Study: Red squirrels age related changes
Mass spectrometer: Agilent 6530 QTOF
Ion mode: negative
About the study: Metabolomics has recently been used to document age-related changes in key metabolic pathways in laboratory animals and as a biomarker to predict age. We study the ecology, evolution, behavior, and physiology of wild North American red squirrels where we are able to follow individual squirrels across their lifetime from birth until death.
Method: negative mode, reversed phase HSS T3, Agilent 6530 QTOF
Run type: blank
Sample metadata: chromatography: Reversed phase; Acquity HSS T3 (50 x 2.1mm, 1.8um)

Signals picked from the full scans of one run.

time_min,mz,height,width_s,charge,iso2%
22.75,110.976,2.3e3,4,-,-
22.75,446.139,2.2e3,4,-,-
22.75,741.508,2.2e3,3,-,-
22.75,397.228,2.1e3,4,-,-
22.75,664.403,2.1e3,4,-,-
22.75,682.394,2.0e3,3,-,-
22.75,798.494,1.9e3,13,-,-
22.75,685.411,1.8e3,4,-,-
22.75,425.353,1.8e3,3,-,-
22.75,831.524,1.7e3,3,1,-
22.75,195.811,1.7e3,3,-,-
22.75,452.341,1.7e3,5,-,-
22.75,497.359,1.6e3,3,-,-
22.75,849.533,1.6e3,13,-,-
22.75,772.504,1.6e3,5,-,-
22.75,875.547,1.5e3,6,1,-
22.75,845.526,1.4e3,9,1,-
22.75,782.522,1.4e3,5,-,-
22.75,814.515,1.4e3,7,-,-
22.75,771.519,1.3e3,7,-,-
22.75,738.498,1.3e3,3,-,-
22.76,613.498,9.1e3,3,-,-
22.76,895.630,8.5e3,3,1,63
22.76,436.124,8.1e3,3,-,-
22.76,594.379,7.1e3,3,-,-
22.76,417.302,6.7e3,4,1,-
22.76,193.858,6.3e3,3,-,-
22.76,883.675,6.0e3,3,1,-
22.76,920.646,5.9e3,4,1,-
22.76,438.124,5.8e3,3,-,-
22.76,479.345,5.8e3,4,-,-
22.76,466.165,5.4e3,4,1,-
22.76,442.151,4.9e3,3,1,46
22.76,828.603,4.8e3,4,-,-
22.76,658.393,4.4e3,4,-,-
22.76,215.033,4.2e3,3,-,-
22.76,475.342,4.1e3,5,1,-
22.76,396.141,3.7e3,3,-,-
22.76,551.400,3.5e3,3,-,-
22.76,764.520,3.5e3,5,1,-
22.76,128.949,3.4e3,7,-,-
22.76,117.928,3.1e3,3,-,-
22.76,506.335,3.0e3,3,-,-
22.76,484.368,2.9e3,4,-,-
22.76,505.359,2.8e3,3,-,-
22.76,740.522,2.8e3,3,-,-
22.76,717.431,2.7e3,4,1,-
22.76,118.926,2.6e3,3,-,-
22.76,951.657,2.6e3,3,1,-
22.76,541.386,2.5e3,5,-,-
22.76,455.325,2.5e3,4,-,-
22.76,197.808,2.3e3,3,-,-
22.76,858.526,2.2e3,5,-,-
22.76,195.852,2.2e3,2,-,-
22.76,587.424,2.1e3,5,-,-
22.76,501.333,2.0e3,6,-,-
22.76,414.132,1.9e3,3,-,-
22.76,579.417,1.9e3,4,-,-
22.76,888.562,1.9e3,5,-,-
22.76,718.428,1.9e3,4,-,-
22.76,750.402,1.8e3,4,-,-
22.76,812.509,1.8e3,10,-,-
22.76,585.405,1.7e3,6,-,-
22.76,447.144,1.7e3,3,-,-
22.76,499.330,1.6e3,5,-,-
22.76,684.422,1.6e3,3,-,-
22.76,680.396,1.6e3,3,-,-
22.76,801.506,1.5e3,9,-,-
22.76,518.288,1.4e3,7,-,-
22.76,768.517,1.4e3,4,-,-
22.76,840.513,1.3e3,10,-,-
22.76,965.630,1.3e3,3,-,-
22.76,874.548,1.3e3,8,-,-
22.76,567.426,1.3e3,3,-,-
22.76,848.543,1.3e3,8,-,-
22.76,584.350,1.3e3,4,-,-
22.76,873.547,1.3e3,9,-,-
22.77,415.208,9.2e3,5,-,-
22.77,521.412,6.4e3,3,-,-
22.77,700.398,4.5e3,4,1,37
22.77,661.399,4.4e3,4,1,-
22.77,153.868,4.1e3,4,-,-
22.77,659.397,3.3e3,3,1,-
22.77,456.138,3.0e3,4,-,-
22.77,640.411,2.6e3,2,-,-
22.77,408.163,2.4e3,6,-,-
22.77,494.107,2.3e3,4,-,-
22.77,736.386,2.2e3,2,-,-
22.77,179.056,2.1e3,4,-,-
22.77,505.354,2.1e3,6,-,-
22.77,492.115,2.1e3,4,-,-
22.77,523.375,2.0e3,7,-,-
22.77,458.137,2.0e3,4,-,-
22.77,425.153,1.9e3,5,-,-
22.77,433.177,1.8e3,4,-,-
22.77,732.433,1.8e3,5,-,-
22.77,709.437,1.8e3,3,-,-
22.77,746.455,1.7e3,3,-,-
22.77,447.331,1.7e3,4,-,-
22.77,488.158,1.5e3,4,-,-
22.78,694.430,3.7e3,4,1,43
22.78,405.175,3.2e3,3,-,-
22.78,698.621,2.4e3,7,1,-
22.78,676.396,2.2e3,4,-,-
22.78,407.105,2.1e3,4,-,-
22.78,407.169,1.6e3,3,-,-
22.78,564.421,1.6e3,4,-,-
22.78,457.142,1.5e3,4,-,-
22.79,102.935,1.5e3,5,-,-
22.79,503.336,1.3e3,4,-,-
22.79,399.327,4.4e3,3,-,-
22.79,409.187,3.1e3,5,-,-
22.79,708.439,2.7e3,4,-,-
22.80,674.418,1.9e3,2,-,-
22.81,557.386,1.8e3,3,-,-
22.82,477.364,2.8e3,3,-,-
22.82,956.974,1.3e3,6,-,-
22.83,552.370,4.8e3,3,-,-
22.83,448.153,2.3e3,3,-,-
22.83,522.275,1.4e3,3,-,-
22.83,554.407,1.4e3,10,-,-
22.84,397.235,4.6e3,6,-,-
22.84,174.955,1.9e3,6,-,-
22.84,543.390,1.4e3,5,-,-
22.84,382.182,1.4e3,3,-,-
22.84,639.357,3.6e3,2,-,-
22.84,582.382,3.6e3,2,-,-
22.84,632.341,3.5e3,4,1,-
22.84,635.347,1.3e3,4,-,-
22.85,637.345,7.8e3,4,-,-
22.85,513.412,5.7e3,3,1,-
22.85,369.333,3.3e3,3,-,-
22.85,564.246,1.9e3,6,-,-
22.86,450.167,4.2e3,8,-,-
22.86,620.345,3.7e3,6,-,-
22.86,545.260,3.4e3,5,1,-
22.86,572.280,3.1e3,7,-,-
22.86,586.265,2.8e3,4,-,-
22.86,621.355,2.6e3,6,-,-
22.87,553.417,4.8e3,2,-,-
22.87,528.258,4.3e3,5,-,-
22.87,477.359,4.1e3,3,-,-
22.87,622.358,3.6e3,5,-,-
22.87,536.396,3.6e3,4,-,-
22.87,501.340,3.1e3,5,-,-
22.87,663.407,2.4e3,4,1,-
22.87,405.311,2.3e3,4,-,-
22.87,634.355,2.2e3,8,-,-
22.87,494.110,2.0e3,4,-,-
22.87,851.584,1.5e3,5,1,-
22.87,658.333,1.5e3,5,-,-
22.87,453.177,1.3e3,6,-,-
22.88,563.430,7.4e3,5,1,-
22.88,391.208,6.8e3,4,-,-
22.88,554.388,6.0e3,3,1,-
22.88,497.387,5.9e3,4,-,-
22.88,442.167,5.0e3,3,1,-
22.88,409.332,4.6e3,7,1,-
22.88,437.332,4.5e3,4,-,-
22.88,637.516,4.0e3,2,-,-
22.88,400.158,4.0e3,4,1,-
22.88,372.139,3.4e3,3,-,-
22.88,848.641,3.2e3,3,-,-
22.88,397.330,3.2e3,7,-,-
22.88,385.189,3.1e3,4,-,-
22.88,811.675,3.0e3,3,1,-
22.88,764.608,2.8e3,2,-,-
22.88,440.372,2.7e3,2,-,-
22.88,98.939,2.4e3,11,-,-
22.88,581.435,2.0e3,5,-,-
22.88,476.357,2.0e3,3,-,-
22.88,645.422,2.0e3,3,-,-
22.88,353.270,1.8e3,2,-,-
22.88,383.106,1.6e3,4,-,-
22.88,197.809,1.6e3,3,-,-
22.88,426.161,1.5e3,2,-,-
22.88,771.512,1.4e3,4,-,-
22.88,835.557,1.4e3,4,-,-
22.88,889.580,1.4e3,5,-,-
22.89,416.077,9.2e3,3,-,-
22.89,418.073,8.8e3,3,1,34
22.89,479.373,7.3e3,4,1,-
22.89,412.124,7.3e3,3,1,62
22.89,418.156,7.2e3,3,1,40
22.89,373.237,6.4e3,3,-,-
22.89,315.193,6.0e3,3,-,-
22.89,191.860,5.9e3,3,-,-
22.89,583.467,5.7e3,2,1,-
22.89,193.857,5.4e3,3,-,-
22.89,652.402,4.7e3,3,1,-
22.89,397.232,4.6e3,4,1,-
22.89,242.176,4.3e3,3,-,-
22.89,432.140,4.2e3,4,1,51
22.89,740.523,4.1e3,3,-,-
22.89,531.368,4.0e3,4,1,-
22.89,823.630,3.9e3,3,-,-
22.89,424.148,3.6e3,4,-,-
22.89,605.444,3.3e3,8,-,-
22.89,688.435,3.2e3,2,-,-
22.89,384.163,3.1e3,5,-,-
